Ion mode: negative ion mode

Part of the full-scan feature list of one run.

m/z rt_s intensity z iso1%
137.008 15 5.2e1 - -
502.910 43 3.2e2 - -
272.953 43 8.3e2 1 31
500.911 43 3.9e2 - -
402.910 43 2.8e2 1 33
516.891 43 2.7e2 1 53
501.912 43 2.5e2 - -
386.935 43 2.4e2 - -
174.953 43 2.2e2 - -
630.866 43 1.6e2 - -
614.891 43 1.5e2 - -
616.893 43 1.4e2 - -
632.867 43 1.3e2 - -
387.935 43 1.3e2 - -
744.847 43 9.7e1 - -
504.901 43 8.7e1 - -
730.867 43 8.4e1 - -
290.932 43 7.3e1 - -
418.888 43 6.7e1 - -
646.842 43 6.4e1 - -
115.988 43 6.3e1 - -
748.839 43 5.6e1 - -
244.960 43 4.8e1 - -
619.876 43 4.2e1 - -
858.827 43 4.2e1 - -
146.959 43 4.0e1 - -
763.806 43 3.9e1 - -
114.986 44 3.0e2 - -
729.873 44 6.1e1 - -
760.815 44 6.1e1 - -
116.985 44 5.9e1 - -
648.845 44 5.7e1 - -
520.879 44 5.0e1 - -
242.936 46 8.2e2 1 20
158.974 46 7.9e2 1 19
410.857 46 5.4e2 - -
328.899 46 2.1e2 - -
145.932 46 6.8e1 - -
296.877 47 1.3e3 - -
548.758 47 9.7e2 - -
